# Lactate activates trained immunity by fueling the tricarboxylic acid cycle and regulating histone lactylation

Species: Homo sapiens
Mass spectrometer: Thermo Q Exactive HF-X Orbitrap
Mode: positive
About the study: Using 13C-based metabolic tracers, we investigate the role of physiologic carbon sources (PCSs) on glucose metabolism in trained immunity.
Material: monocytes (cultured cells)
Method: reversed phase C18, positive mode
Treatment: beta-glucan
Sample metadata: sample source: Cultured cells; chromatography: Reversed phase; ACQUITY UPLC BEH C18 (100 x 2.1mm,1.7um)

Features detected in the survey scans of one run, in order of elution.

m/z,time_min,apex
866.4803,9.78,8.0e4
964.5762,9.78,7.3e4
824.6158,9.78,7.1e4
818.6028,9.81,1.8e5
768.4411,9.81,1.8e5
744.4429,9.81,1.6e5
686.3999,9.81,1.5e5
882.5079,9.81,1.4e5
788.4694,9.81,1.3e5
850.4853,9.81,1.3e5
764.4684,9.81,1.2e5
814.4855,9.81,1.1e5
796.4761,9.81,1.1e5
790.4846,9.81,1.1e5
786.4894,9.81,1.1e5
812.4704,9.81,1.0e5
786.4522,9.81,1.0e5
768.5863,9.84,1.9e5
712.4149,9.84,1.9e5
730.4642,9.84,1.9e5
726.4319,9.84,1.8e5
952.5493,9.84,1.8e5
954.5657,9.84,1.6e5
756.4419,9.84,1.6e5
906.5455,9.84,1.5e5
698.3999,9.84,1.5e5
898.5201,9.84,1.5e5
826.6074,9.84,1.4e5
842.6017,9.84,1.3e5
821.6233,9.84,1.3e5
752.4456,9.84,1.3e5
924.5566,9.84,1.3e5
734.4596,9.84,1.1e5
932.5262,9.84,1.1e5
848.5035,9.84,1.0e5
718.4636,9.84,9.6e4
864.4998,9.84,9.2e4
724.4157,9.84,8.2e4
922.5416,9.84,7.5e4
846.5816,9.86,1.6e5
644.4268,9.86,1.3e5
824.5049,9.92,1.0e5
886.5781,9.95,1.6e5
722.4349,9.95,1.6e5
683.4519,9.95,1.2e5
648.4224,9.98,1.9e5
732.4787,9.98,1.9e5
686.3993,9.98,1.9e5
754.4633,9.98,1.8e5
656.4275,9.98,1.8e5
892.5877,9.98,1.7e5
863.5207,9.98,1.7e5
694.4409,9.98,1.6e5
898.5362,9.98,1.6e5
717.4505,9.98,1.5e5
780.4794,9.98,1.2e5
796.4728,9.98,1.2e5
787.1170,9.98,9.5e4
758.6042,9.98,9.0e4
815.5757,10.00,1.9e5
798.6359,10.00,1.4e5
796.5820,10.00,1.3e5
742.4637,10.00,1.3e5
782.4583,10.00,1.3e5
714.4313,10.00,1.3e5
768.4794,10.00,1.1e5
952.5858,10.00,8.8e4
700.4152,10.03,1.8e5
728.6316,10.03,1.7e5
860.5011,10.03,1.7e5
663.4521,10.03,1.7e5
772.5114,10.03,1.6e5
826.5201,10.03,1.5e5
782.4955,10.03,1.5e5
809.5868,10.03,1.4e5
842.4918,10.03,1.3e5
764.5892,10.03,1.2e5
832.5319,10.03,1.2e5
932.5400,10.03,1.2e5
744.5909,10.03,1.1e5
799.6033,10.03,1.1e5
728.5674,10.03,1.0e5
790.1108,10.03,1.0e5
727.5646,10.03,9.8e4
786.5270,10.03,9.7e4
928.5884,10.03,8.9e4
745.4824,10.03,8.8e4
788.1111,10.03,8.5e4
770.4951,10.03,8.4e4
789.0097,10.03,7.8e4
930.6036,10.03,6.4e4
772.5803,10.06,1.8e5
786.5997,10.06,1.5e5
749.5464,10.06,1.2e5
790.1270,10.06,1.1e5
764.4835,10.06,1.1e5
800.5051,10.06,8.6e4
896.5181,10.11,1.7e5
818.5520,10.11,1.5e5
829.5165,10.11,1.4e5
